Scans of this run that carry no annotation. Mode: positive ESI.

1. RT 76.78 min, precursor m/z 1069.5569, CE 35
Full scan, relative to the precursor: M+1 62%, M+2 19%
412.368; 50
527.414; 31
793.896; 100
956.049; 32
1033.857; 47

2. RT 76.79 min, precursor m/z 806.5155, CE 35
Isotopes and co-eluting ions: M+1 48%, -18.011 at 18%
379.725; 16
502.592; 40
535.962; 7
546.298; 25
549.172; 16
579.502; 50
591.186; 10
613.568; 19
661.603; 6
687.353; 31
709.295; 11
752.595; 24
753.389; 11
757.806; 31
763.000; 36
770.212; 33
771.423; 58
788.675; 76
789.608; 100

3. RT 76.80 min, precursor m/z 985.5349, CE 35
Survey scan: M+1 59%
347.084; 16
352.417; 8
548.612; 29
564.302; 17
642.989; 20
647.605; 9
690.762; 20
715.417; 33
770.848; 12
820.379; 35
839.582; 21
850.217; 83
864.885; 25
940.884; 35
946.628; 52
950.370; 100
968.726; 58

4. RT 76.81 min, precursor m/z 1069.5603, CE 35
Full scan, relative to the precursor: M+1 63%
737.370; 100
744.025; 25
751.887; 27
828.031; 19
850.426; 58
926.216; 23
1023.253; 45
1051.874; 71

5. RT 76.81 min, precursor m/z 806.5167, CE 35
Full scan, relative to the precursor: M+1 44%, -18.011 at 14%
355.339; 31
473.119; 31
519.880; 10
561.905; 25
586.818; 14
593.386; 43
709.532; 100
718.147; 29
728.714; 22
753.128; 68
788.295; 23
789.508; 58
790.563; 64

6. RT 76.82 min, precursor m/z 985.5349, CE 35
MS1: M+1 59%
483.736; 53
538.840; 11
582.671; 100
641.754; 39
772.798; 11
840.127; 49
841.750; 17
869.794; 55
909.041; 25
914.588; 32
969.649; 99

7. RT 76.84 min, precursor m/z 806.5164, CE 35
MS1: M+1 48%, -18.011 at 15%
395.281; 34
415.311; 14
433.784; 30
438.914; 46
509.073; 22
534.831; 37
580.170; 9
630.521; 36
644.554; 30
663.527; 43
666.866; 35
672.423; 66
735.587; 21
736.626; 27
745.807; 25
753.709; 100
760.957; 24
771.663; 64
788.091; 38
788.955; 63
789.795; 21

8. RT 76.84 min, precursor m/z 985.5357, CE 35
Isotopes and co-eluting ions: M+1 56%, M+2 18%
453.978; 19
836.145; 28
911.067; 100
951.747; 28
969.242; 29
970.017; 29

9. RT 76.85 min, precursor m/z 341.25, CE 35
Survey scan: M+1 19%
323.259; 100

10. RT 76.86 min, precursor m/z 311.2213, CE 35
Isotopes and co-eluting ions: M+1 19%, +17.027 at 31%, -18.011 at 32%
211.132; 5
253.128; 7
275.247; 20
293.276; 100

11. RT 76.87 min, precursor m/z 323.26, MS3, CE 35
108.859; 8
123.027; 7
133.033; 9
135.150; 13
144.897; 5
149.065; 7
155.052; 8
163.026; 5
166.723; 5
169.074; 23
171.254; 6
183.047; 53
185.036; 9
191.097; 6
193.343; 9
197.060; 10
199.161; 6
205.296; 5
207.166; 7
217.161; 5
223.234; 8
245.269; 25
247.279; 16
277.456; 8
281.166; 13
285.273; 5
287.143; 11
295.195; 5
305.275; 100

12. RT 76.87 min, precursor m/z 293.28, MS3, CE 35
123.136; 4
174.782; 7
181.201; 10
183.135; 5
193.029; 8
195.283; 17
197.188; 5
207.126; 6
209.249; 16
211.190; 5
217.203; 5
219.272; 9
231.915; 4
235.087; 28
237.206; 8
239.250; 7
251.220; 8
257.383; 11
275.275; 100

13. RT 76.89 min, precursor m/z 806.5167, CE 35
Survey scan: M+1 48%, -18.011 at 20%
245.303; 18
341.276; 35
387.047; 8
547.139; 15
603.447; 12
630.014; 18
650.697; 9
665.148; 19
665.822; 17
670.612; 26
726.507; 26
770.597; 63
779.157; 20
788.534; 100

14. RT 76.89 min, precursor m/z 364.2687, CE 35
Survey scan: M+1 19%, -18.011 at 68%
110.912; 6
119.016; 7
122.909; 6
124.969; 23
127.121; 7
132.931; 6
134.862; 34
139.171; 32
150.907; 30
155.193; 10
162.881; 7
164.837; 6
175.141; 11
183.059; 13
185.002; 9
199.030; 7
201.090; 5
215.881; 5
241.112; 10
249.212; 5
256.143; 5
273.072; 6
286.298; 6
291.127; 6
294.996; 14
297.322; 28
302.282; 6
314.814; 8
320.042; 13
327.990; 50
328.894; 34
331.371; 9
341.237; 5
342.699; 9
346.183; 100
347.076; 33

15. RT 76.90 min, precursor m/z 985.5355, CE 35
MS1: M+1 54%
497.480; 34
509.424; 76
576.961; 80
631.391; 61
674.748; 35
684.964; 28
811.424; 74
817.584; 100
903.942; 40
968.348; 71

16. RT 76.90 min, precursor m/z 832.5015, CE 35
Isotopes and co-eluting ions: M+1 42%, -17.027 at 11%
491.168; 8
577.030; 5
711.444; 7
814.168; 10
815.247; 100

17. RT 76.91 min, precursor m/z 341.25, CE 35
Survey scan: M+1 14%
323.252; 100

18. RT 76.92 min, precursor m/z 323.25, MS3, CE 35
107.177; 7
109.057; 9
120.968; 10
124.976; 9
135.040; 7
136.886; 9
149.079; 11
153.150; 15
160.996; 8
164.931; 14
169.073; 35
181.089; 7
183.087; 20
185.149; 9
191.311; 6
192.709; 14
195.134; 14
197.127; 50
213.054; 14
219.171; 13
223.285; 9
235.049; 7
245.259; 40
247.344; 63
255.187; 7
265.564; 17
267.338; 13
277.227; 10
279.163; 8
281.154; 20
287.260; 15
293.377; 10
295.369; 29
303.497; 9
305.304; 100
313.076; 8

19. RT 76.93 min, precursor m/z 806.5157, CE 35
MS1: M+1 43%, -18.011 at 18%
311.144; 7
451.248; 9
517.712; 12
519.743; 5
554.059; 32
559.662; 6
611.615; 12
627.283; 24
668.180; 12
669.441; 5
670.117; 8
671.190; 14
675.207; 8
688.378; 9
701.415; 13
721.869; 4
726.657; 5
728.875; 7
751.905; 5
752.539; 13
765.008; 7
766.777; 8
770.644; 12
786.810; 6
787.904; 18
788.563; 100

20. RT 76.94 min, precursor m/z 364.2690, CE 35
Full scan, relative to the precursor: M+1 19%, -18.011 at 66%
105.009; 9
119.077; 5
121.136; 18
126.969; 7
134.888; 16
140.919; 11
147.060; 6
155.129; 7
161.209; 15
173.082; 9
175.188; 5
177.084; 10
184.165; 6
191.122; 9
197.225; 5
202.983; 16
207.214; 6
208.887; 24
222.091; 5
229.214; 13
235.273; 11
263.097; 5
276.184; 7
277.227; 10
300.902; 10
310.788; 5
314.856; 8
320.224; 7
322.076; 6
328.065; 6
328.809; 19
333.255; 18
346.097; 100
347.126; 17
354.964; 10

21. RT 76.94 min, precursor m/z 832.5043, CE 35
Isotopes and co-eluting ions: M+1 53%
295.350; 5
397.389; 5
441.004; 6
711.261; 5
814.603; 11
815.315; 100

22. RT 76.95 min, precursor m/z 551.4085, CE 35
203.063; 7
407.449; 100
469.807; 6
484.485; 10
501.560; 8
505.216; 8
515.981; 4
533.310; 7
534.153; 10

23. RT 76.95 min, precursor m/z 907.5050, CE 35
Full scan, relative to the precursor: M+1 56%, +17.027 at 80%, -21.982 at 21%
308.109; 23
317.336; 27
647.898; 100
719.667; 17
789.496; 63
852.245; 35
871.510; 17
889.912; 40

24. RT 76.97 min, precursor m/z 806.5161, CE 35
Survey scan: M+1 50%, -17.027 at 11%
384.395; 12
423.261; 7
461.936; 6
492.753; 7
519.408; 8
552.436; 23
562.114; 14
606.366; 21
616.025; 16
633.447; 26
643.418; 18
644.661; 8
670.749; 17
686.948; 23
688.360; 9
697.014; 13
726.203; 15
728.627; 12
752.397; 35
769.284; 8
770.464; 100
787.231; 53
788.391; 100
789.378; 6

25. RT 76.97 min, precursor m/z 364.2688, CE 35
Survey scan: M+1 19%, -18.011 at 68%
122.993; 28
124.843; 7
127.086; 4
148.924; 42
155.076; 7
159.099; 23
168.982; 20
171.160; 7
191.138; 7
193.079; 6
209.143; 12
211.178; 7
221.212; 11
223.237; 11
236.875; 14
239.237; 5
257.045; 9
265.080; 12
266.219; 7
276.003; 6
297.025; 8
302.119; 8
307.267; 5
329.003; 31
343.218; 5
346.066; 100
347.249; 30
349.194; 15

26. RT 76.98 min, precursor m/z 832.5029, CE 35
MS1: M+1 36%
674.375; 5
727.584; 4
796.449; 7
815.277; 100

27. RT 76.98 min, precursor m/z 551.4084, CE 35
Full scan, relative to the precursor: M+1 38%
269.074; 9
275.181; 5
325.294; 5
407.470; 100
455.077; 7
483.727; 10
493.170; 5
504.428; 4
515.579; 16
517.404; 9
533.534; 24

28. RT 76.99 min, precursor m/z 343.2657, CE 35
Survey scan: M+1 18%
325.263; 100

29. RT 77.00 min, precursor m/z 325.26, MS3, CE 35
109.079; 4
128.886; 7
135.154; 4
137.147; 5
151.183; 9
165.044; 5
169.082; 10
183.092; 12
187.073; 4
197.005; 11
211.153; 9
225.172; 11
247.212; 35
249.350; 4
251.136; 4
283.221; 5
307.354; 100

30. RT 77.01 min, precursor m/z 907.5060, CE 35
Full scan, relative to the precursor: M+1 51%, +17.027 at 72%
311.271; 21
461.529; 21
647.676; 46
665.530; 12
747.768; 12
748.545; 16
864.243; 9
871.436; 37
872.571; 28
888.777; 13
889.703; 100
892.108; 26

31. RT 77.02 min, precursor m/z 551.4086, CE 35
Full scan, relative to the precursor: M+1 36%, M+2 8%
231.070; 5
290.992; 4
323.174; 5
403.827; 10
407.470; 100
423.468; 4
455.115; 5
461.192; 5
463.316; 5
482.170; 4
493.232; 6
495.804; 5
505.184; 12
532.733; 22
533.537; 14

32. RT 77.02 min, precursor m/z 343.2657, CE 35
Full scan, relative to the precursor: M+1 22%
325.239; 100

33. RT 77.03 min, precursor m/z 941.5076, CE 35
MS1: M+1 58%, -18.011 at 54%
330.949; 20
541.587; 95
596.386; 61
610.737; 18
629.060; 61
638.505; 41
664.285; 10
693.438; 89
699.556; 55
743.587; 35
785.610; 30
803.123; 33
807.081; 28
835.743; 27
841.637; 34
843.437; 31
858.633; 61
903.352; 35
904.853; 100

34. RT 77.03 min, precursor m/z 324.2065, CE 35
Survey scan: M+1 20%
268.229; 100

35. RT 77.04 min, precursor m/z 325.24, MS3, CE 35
109.138; 6
122.987; 8
135.122; 5
143.232; 4
144.993; 7
151.087; 5
169.021; 12
170.901; 8
181.086; 4
183.051; 19
193.111; 4
197.014; 8
211.113; 5
223.261; 4
225.131; 7
247.180; 34
255.219; 5
269.270; 5
289.262; 8
307.252; 100

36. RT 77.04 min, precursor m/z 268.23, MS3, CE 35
212.063; 100
252.218; 8

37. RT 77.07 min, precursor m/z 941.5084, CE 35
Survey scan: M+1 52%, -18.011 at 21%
425.423; 13
553.563; 11
638.744; 100
664.229; 42
780.419; 49
793.221; 19
844.500; 59
860.657; 40
878.496; 42
880.809; 30
882.563; 26
923.607; 22
924.793; 74

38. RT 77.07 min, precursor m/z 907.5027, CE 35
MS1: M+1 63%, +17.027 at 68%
358.741; 50
410.777; 53
433.774; 57
477.347; 24
489.432; 15
621.117; 38
647.372; 34
663.623; 39
720.666; 59
727.469; 100
749.704; 13
814.273; 31
860.554; 26
867.224; 45
871.514; 27
872.420; 24
889.557; 46

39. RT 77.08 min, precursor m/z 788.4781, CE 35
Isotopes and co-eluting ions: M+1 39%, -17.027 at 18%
265.150; 5
269.176; 9
313.119; 8
441.195; 8
447.109; 7
489.310; 9
577.272; 9
611.489; 5
629.500; 6
630.336; 10
652.535; 16
667.105; 8
670.335; 12
683.082; 12
734.221; 6
752.528; 16
770.511; 65
771.365; 100

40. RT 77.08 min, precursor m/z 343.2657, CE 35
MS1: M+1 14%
325.244; 100

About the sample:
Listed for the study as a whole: food metagenome, blank sample
Mass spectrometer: LTQ-FT (Thermo Fisher Scientific)
Run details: food: Tofu; organism: food metagenome
Study: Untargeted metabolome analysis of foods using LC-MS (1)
